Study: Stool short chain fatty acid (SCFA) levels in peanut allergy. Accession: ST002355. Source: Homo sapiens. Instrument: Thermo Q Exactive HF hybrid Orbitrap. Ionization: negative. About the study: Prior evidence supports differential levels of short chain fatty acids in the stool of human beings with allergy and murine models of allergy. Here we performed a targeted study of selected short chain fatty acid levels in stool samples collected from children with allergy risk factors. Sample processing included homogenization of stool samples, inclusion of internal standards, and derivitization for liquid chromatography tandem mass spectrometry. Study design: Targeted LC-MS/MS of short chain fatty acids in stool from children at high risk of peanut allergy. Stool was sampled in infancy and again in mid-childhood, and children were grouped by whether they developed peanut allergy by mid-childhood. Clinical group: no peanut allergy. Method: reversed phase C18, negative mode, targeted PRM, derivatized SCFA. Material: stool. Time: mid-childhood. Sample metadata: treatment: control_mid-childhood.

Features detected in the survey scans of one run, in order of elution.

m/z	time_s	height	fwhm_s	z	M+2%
159.8683	412	3.7e3	5	-	-
303.9372	412	3.7e3	4	-	-
372.9016	413	1.2e4	65	-	-
196.9212	413	8.1e3	63	-	-
222.8988	413	7.9e3	2	-	-
436.8769	413	7.1e3	64	-	-
255.9216	413	6.5e3	60	-	-
221.7998	413	5.2e3	4	-	-
462.8789	413	5.0e3	19	-	-
341.0890	413	1.3e4	3	-	-
212.9102	413	1.2e4	32	-	-
325.1841	413	9.0e3	19	-	-
221.9022	413	1.1e4	2	-	-
166.0136	414	7.8e3	11	-	-
488.1292	415	2.3e4	4	-	-
388.0111	415	2.1e4	5	-	-
345.1825	415	2.1e4	4	-	-
415.9852	415	1.9e4	3	-	-
313.0289	415	1.8e4	2	-	-
170.9845	415	1.2e4	24	-	-
349.9945	415	1.1e4	2	-	-
241.0537	415	2.6e4	24	-	-
480.1267	415	2.5e4	3	-	-
311.1686	415	1.5e4	9	-	-
197.1085	415	2.5e4	5	-	-
278.0318	415	2.0e4	3	-	-
424.0187	415	1.6e4	3	-	-
490.1275	415	1.6e4	2	-	-
233.9462	415	1.5e4	3	-	-
356.0311	415	1.3e4	3	-	-
277.8766	415	1.2e4	54	-	-
310.9979	415	2.4e4	6	-	-
323.0294	415	2.1e4	4	-	-
196.9463	415	2.0e4	6	-	-
317.9511	415	1.2e4	8	-	-
157.8713	415	1.1e4	4	-	-
275.0935	416	2.1e4	4	-	-
169.0911	416	1.7e4	4	-	-
314.9978	416	1.5e4	4	-	-
230.7657	416	2.3e4	11	-	-
258.1031	416	2.2e4	5	-	-
301.1200	416	2.2e4	5	-	-
272.8988	416	1.7e4	92	-	-
156.8938	416	1.4e4	6	-	-
307.8904	416	1.4e4	67	-	-
322.9137	416	1.3e4	8	-	-
443.8653	416	1.9e4	146	-	-
211.0912	417	2.5e4	3	-	-
460.1577	417	1.3e4	3	-	-
152.0454	417	2.1e4	4	-	-
400.9091	417	1.7e4	2	-	-
232.9314	417	1.6e4	3	-	-
477.0959	417	1.5e4	2	-	-
160.8917	417	1.5e4	2	-	-
282.9495	417	1.1e4	67	-	-
338.1358	417	2.0e4	3	-	-
162.8924	417	1.5e4	14	-	-
172.0970	417	1.1e4	2	-	-
207.2774	418	1.9e4	3	-	-
421.9861	418	1.8e4	2	-	-
296.0886	418	1.7e4	3	-	-
279.9545	418	1.5e4	3	-	-
418.1559	418	1.4e4	2	-	-
199.9207	418	1.9e4	66	-	-
326.0083	418	1.8e4	3	-	-
245.0463	418	1.7e4	3	-	-
315.9998	418	1.5e4	3	-	-
455.1261	418	9.7e3	2	-	-
188.8867	418	9.2e3	2	-	-
342.9661	418	1.9e4	3	-	-
229.1077	418	1.8e4	20	-	-
234.7610	418	1.8e4	11	-	-
154.9225	418	1.6e4	3	-	-
165.0547	418	1.5e4	47	-	-
282.9534	418	1.2e4	5	-	-
255.0813	418	2.6e4	4	-	-
165.0660	418	2.5e4	4	-	-
306.0400	418	2.5e4	4	-	-
382.9795	418	1.8e4	2	-	-
246.8860	418	1.5e4	2	-	-
323.0631	418	1.5e4	5	-	-
316.9901	418	1.4e4	2	-	-
235.9897	418	1.4e4	2	-	-
257.9187	418	1.2e4	2	-	-
176.8833	418	9.4e3	4	-	-
166.9258	418	6.7e3	3	-	-
314.9922	419	2.4e4	5	-	-
298.1043	419	1.9e4	4	-	-
197.9395	419	1.6e4	19	-	-
173.0810	419	1.3e4	48	-	-
233.9463	419	1.3e4	6	-	-
180.8988	419	1.2e4	49	-	-
176.9513	419	9.9e3	6	-	-
453.1295	419	2.0e4	3	-	-
196.9463	419	2.0e4	5	-	-
309.9984	419	1.8e4	2	-	-
488.9699	419	1.3e4	4	-	-
228.9024	419	1.2e4	3	-	-
188.9068	419	9.6e3	5	-	-
153.9322	419	8.5e3	42	-	-
227.9663	419	1.1e4	11	-	-
322.9041	419	1.0e4	3	-	-
395.9083	419	7.1e3	8	-	-
180.8121	419	5.5e3	8	-	-
308.9585	419	2.2e4	4	-	-
368.8896	419	1.3e4	65	-	-
170.9407	419	9.7e3	19	-	-
297.0801	419	7.5e3	13	-	-
159.9808	419	7.3e3	25	-	-
243.9813	419	5.7e3	1	-	-
213.1598	420	1.4e4	5	-	-
472.0644	420	8.8e3	2	-	-
222.9152	420	7.4e3	63	-	-
193.0499	420	6.8e3	6	-	-
290.8984	420	6.5e3	3	-	-
234.9338	420	5.3e3	7	-	-
266.9238	420	1.7e4	60	-	-
325.8621	420	1.1e4	64	-	-
150.9818	420	1.1e4	65	-	-
157.0496	420	8.7e3	56	-	-
176.9222	420	8.6e3	4	-	-
170.9845	420	8.2e3	64	-	-
339.9081	420	8.2e3	24	-	-
244.9475	420	7.0e3	3	-	-
193.9315	420	5.9e3	4	-	-
321.9114	420	4.6e3	2	-	-
325.9063	420	4.5e3	18	-	-
293.8847	420	1.4e4	3	-	-
218.9819	420	8.7e3	51	-	-
388.8911	420	7.6e3	23	-	-
387.8752	420	6.9e3	2	-	-
225.9152	420	6.7e3	63	-	-
240.9106	421	8.4e3	63	-	-
155.9304	421	6.0e3	29	-	-
201.1126	421	4.2e3	6	-	-
159.8858	421	3.6e3	3	-	-
292.9088	421	9.2e3	23	-	-
158.8921	421	5.0e3	50	-	-
154.8975	421	4.5e3	60	-	-
420.8595	421	4.1e3	2	-	-
285.9267	421	3.7e3	1	-	-
157.8714	421	8.8e3	6	-	-
235.9902	421	8.0e3	2	-	-
156.9243	421	6.8e3	21	-	-
174.9967	421	5.8e3	2	-	-
248.8868	421	5.8e3	18	-	-
354.8961	421	4.3e3	4	-	-
213.0552	422	1.9e4	4	-	-
187.9411	422	7.6e3	63	-	-
294.9852	422	4.8e3	4	-	-
278.9213	422	4.3e3	9	-	-
280.0938	422	1.7e4	3	-	-
291.8649	422	6.9e3	10	-	-
167.0704	422	4.0e3	5	-	-
385.8736	422	3.7e3	2	-	-
273.9183	422	1.2e4	65	-	-
309.8795	423	1.0e4	63	-	-
266.9100	423	6.5e3	17	-	-
181.9166	423	3.7e3	17	-	-
235.9900	423	8.8e3	3	-	-
257.9188	423	7.9e3	64	-	-
174.9963	423	6.7e3	3	-	-
207.9182	424	4.0e3	1	-	-
210.9494	424	3.7e3	6	-	-
241.8917	424	2.1e4	64	-	-
488.8286	424	7.4e3	63	-	-
309.8700	424	7.3e3	63	-	-
180.9227	424	5.7e3	15	-	-
181.9368	424	5.5e3	41	-	-
169.0497	424	3.6e3	7	-	-
335.0997	424	7.7e3	3	-	-
478.1246	424	7.3e3	3	-	-
271.1188	424	4.5e3	16	-	-
185.0060	424	4.3e3	56	-	-
265.9105	424	2.4e4	64	-	-
277.8766	424	1.3e4	66	-	-
166.9424	425	4.8e3	56	-	-
296.0886	425	9.1e3	3	-	-
189.8882	425	4.7e3	8	-	-
252.0624	425	4.2e3	3	-	-
156.9148	426	4.1e3	6	-	-
179.0342	426	3.6e3	6	-	-
237.9072	426	4.4e3	8	-	-
197.0811	426	4.3e3	11	-	-
387.1146	426	3.7e3	4	-	-
221.8000	426	3.7e3	3	-	-
235.9898	426	9.3e3	5	-	-
174.9961	426	7.3e3	5	-	-
181.0154	426	5.7e3	15	-	-
224.8031	426	4.2e3	6	-	-
336.8906	426	4.0e3	5	-	-
191.9299	426	3.8e3	5	-	-
327.8592	426	4.5e3	56	-	-
389.8914	426	3.6e3	13	-	-
166.9259	427	8.1e3	6	-	-
324.8586	427	6.1e3	39	-	-
211.0970	427	5.2e3	62	-	-
231.0871	427	4.7e3	14	-	-
287.9125	427	4.5e3	9	-	-
321.9115	427	3.6e3	4	-	-
287.0444	427	7.1e3	2	-	-
291.8836	427	7.8e3	40	-	-
321.9035	427	7.2e3	63	-	-
150.9458	427	5.4e3	42	-	-
185.0424	427	4.8e3	18	-	-
291.8744	427	4.6e3	31	-	-
301.9342	427	4.5e3	2	-	-
171.8311	427	4.2e3	8	-	-
255.8815	427	3.6e3	10	-	-
343.8670	428	1.3e4	67	-	-
293.1256	428	8.3e3	3	-	-
321.9424	428	6.7e3	42	-	-
302.8989	428	1.1e4	65	-	-
180.9293	428	6.6e3	19	-	-
154.0135	428	4.8e3	10	-	-
163.0391	428	3.6e3	13	-	-
231.8709	428	3.6e3	4	-	-
287.9056	428	8.6e3	65	-	-
226.9002	428	4.1e3	10	-	-
208.9603	429	3.7e3	7	-	-
196.9462	429	1.5e4	17	-	-
193.9260	429	5.0e3	63	-	-
286.9697	429	3.9e3	11	-	-
207.9755	429	3.7e3	3	-	-
186.8873	429	3.7e3	3	-	-
311.8518	429	3.6e3	7	-	-
267.9087	429	1.2e4	64	-	-
314.8507	429	5.3e3	63	-	-
261.8922	429	4.4e3	22	-	-
311.8334	429	4.3e3	13	-	-
222.9057	429	3.9e3	17	-	-
336.8906	429	4.4e3	12	-	-
359.8524	429	3.7e3	9	-	-
175.9678	430	5.6e3	18	-	-
387.1145	430	4.5e3	35	-	-
257.1393	430	4.3e3	4	-	-
320.8863	430	4.0e3	2	-	-
356.8877	430	4.0e3	18	-	-
390.8918	430	4.0e3	7	-	-
174.9255	430	3.7e3	6	-	-
196.8941	430	3.7e3	5	-	-
492.8055	431	4.4e3	3	-	-
303.9373	431	4.1e3	3	-	-
301.9182	431	1.4e4	67	-	-
378.1243	431	4.4e3	3	-	-
160.9818	431	4.0e3	6	-	-
257.1029	432	5.3e3	34	-	-
180.8123	432	4.3e3	9	-	-
186.0012	432	3.9e3	10	-	-
438.8737	432	4.4e3	40	-	-
168.9229	432	3.8e3	19	-	-
296.9813	432	3.7e3	16	-	-
179.0342	432	4.3e3	3	-	-
399.0476	432	5.1e3	3	-	-
242.8743	432	4.1e3	2	-	-
352.0761	432	3.9e3	2	-	-
181.0440	433	6.8e3	9	-	-
342.0861	433	6.4e3	3	-	-
234.9339	433	6.2e3	10	-	-
387.0946	433	2.4e4	3	1	-
455.0821	433	2.3e4	3	1	-
404.0847	433	7.0e3	4	-	-
477.0639	433	9.2e3	3	-	-
235.8633	433	6.9e3	2	-	-
352.8721	433	6.3e3	31	-	-
292.9867	433	5.4e3	64	-	-
174.9153	433	5.0e3	2	-	-
180.9302	434	5.4e3	2	-	-
205.0113	434	5.0e3	42	-	-
276.9218	434	3.7e3	11	-	-
182.8958	434	3.7e3	19	-	-
151.0390	434	5.7e3	38	-	-
255.8219	434	4.3e3	7	-	-
234.1578	434	5.2e3	62	-	-
298.1564	434	4.7e3	2	-	-
287.9125	435	4.4e3	17	-	-
180.8121	435	4.4e3	14	-	-
377.8574	435	4.0e3	1	-	-
247.9235	435	1.5e4	66	-	-
226.9970	435	1.1e4	64	-	-
166.9258	435	8.2e3	35	-	-
157.8714	435	7.9e3	11	-	-
317.0889	435	7.1e3	3	-	-
336.0813	435	4.5e3	23	-	-
154.9318	435	3.7e3	10	-	-
334.8805	435	3.6e3	4	-	-
378.2147	435	6.0e3	2	-	-
199.9390	435	4.9e3	25	-	-
379.9217	435	3.9e3	16	-	-
265.8898	436	1.1e4	64	-	-
322.8929	436	4.3e3	31	-	-
156.9148	436	3.7e3	7	-	-
235.9893	436	9.0e3	2	-	-
174.9960	436	6.7e3	12	-	-
181.0153	436	5.1e3	17	-	-
208.9603	436	4.7e3	14	-	-
241.8822	436	1.8e4	67	-	-
356.8305	436	8.4e3	65	-	-
343.1219	436	8.3e3	28	-	-
192.8896	436	4.2e3	11	-	-
444.8909	436	3.9e3	10	-	-
296.1441	437	6.0e3	2	-	-
312.1720	437	4.2e3	13	-	-
329.1020	437	9.6e3	3	-	-
342.8247	437	4.3e3	10	-	-
191.9308	437	3.9e3	3	-	-
356.1211	438	1.1e4	3	-	-
390.0163	438	5.8e3	3	-	-
219.9496	438	3.8e3	14	-	-
361.1130	438	7.1e3	2	-	-
392.0141	438	4.3e3	2	-	-
475.8370	438	3.7e3	4	-	-
214.1443	438	7.7e3	9	-	-
244.8878	438	3.9e3	27	-	-
492.8054	438	3.6e3	11	-	-
216.9367	438	7.9e3	64	-	-
252.0987	438	6.8e3	3	-	-
182.0642	439	8.2e3	3	-	-
243.1235	439	5.7e3	37	-	-
362.1721	439	5.0e3	2	-	-
160.9345	439	4.3e3	10	-	-
278.9213	439	4.2e3	5	-	-
257.8190	439	4.1e3	4	-	-
386.8621	439	3.6e3	18	-	-
429.8595	439	6.9e3	64	-	-
341.1426	439	5.1e3	22	-	-
373.9051	439	3.6e3	7	-	-
234.0517	440	7.3e3	4	-	-
375.8438	440	4.7e3	25	-	-
164.8946	440	4.0e3	22	-	-
180.8125	440	3.6e3	3	-	-
179.0454	440	1.2e4	3	-	-
365.8888	440	4.3e3	3	-	-
266.0781	440	2.3e4	3	-	-
294.1096	440	5.7e3	3	-	-
157.8712	441	7.2e3	7	-	-
380.0710	441	4.6e3	3	-	-
393.8493	441	4.0e3	6	-	-
329.1427	441	1.7e4	14	-	-
366.1304	441	4.8e3	2	-	-
374.0368	441	1.6e4	3	-	-
209.8332	441	4.1e3	23	-	-
296.0206	441	1.7e4	3	-	-
298.0177	441	6.3e3	3	-	-
483.2095	441	5.3e3	2	-	-
420.2140	442	2.5e4	3	1	-
299.0956	442	9.2e3	26	-	-
323.0396	442	8.0e3	2	-	-
203.1474	442	6.3e3	3	-	-
172.9287	442	3.8e3	10	-	-
171.8310	442	4.5e3	4	-	-
456.1906	442	7.2e3	2	-	-
443.0932	443	7.1e3	2	-	-
375.1057	443	4.3e3	1	-	-
362.1721	443	4.2e3	3	-	-
207.8362	444	1.0e4	62	-	-
235.9902	444	8.5e3	3	-	-
174.9962	444	6.4e3	5	-	-
242.8743	444	3.8e3	3	-	-
393.0350	444	1.1e4	4	-	-
395.0324	444	6.2e3	4	-	-
191.9309	444	3.9e3	5	-	-
226.9001	444	3.7e3	18	-	-
332.1210	445	1.4e4	4	-	-
334.1181	445	5.4e3	4	-	-
334.1044	445	4.2e3	1	-	-
180.8123	445	3.7e3	7	-	-
255.8218	445	3.6e3	11	-	-
359.1400	445	2.0e4	3	1	-
364.1318	445	9.7e3	3	-	-
377.8668	445	5.1e3	26	-	-
313.1079	445	4.8e3	2	-	-
233.0676	445	4.3e3	2	-	-
433.8366	446	4.6e3	61	-	-
318.9520	446	4.2e3	9	-	-
390.8742	446	4.1e3	6	-	-
157.8714	446	7.6e3	12	-	-
222.9058	446	4.2e3	22	-	-
407.1183	446	2.2e4	3	1	-
356.1211	446	7.2e3	3	-	-
378.2146	446	5.9e3	2	-	-
329.1019	446	5.8e3	3	-	-
163.0391	446	4.5e3	11	-	-
160.9145	446	4.3e3	41	-	-
321.9114	446	4.1e3	24	-	-
378.0554	446	3.8e3	1	-	-
215.0919	446	3.7e3	26	-	-
340.0218	447	9.3e3	2	-	-
322.8867	447	7.1e3	64	-	-
365.8887	447	4.9e3	4	-	-
245.1392	447	3.8e3	5	-	-
361.1128	447	4.4e3	2	-	-
341.9054	447	3.9e3	31	-	-
342.8247	447	3.6e3	12	-	-
184.8949	447	3.6e3	7	-	-
356.8878	447	4.7e3	39	-	-
169.0497	447	4.1e3	2	-	-
218.9339	447	3.9e3	28	-	-
207.0505	448	3.8e3	5	-	-
255.1236	448	3.7e3	3	-	-
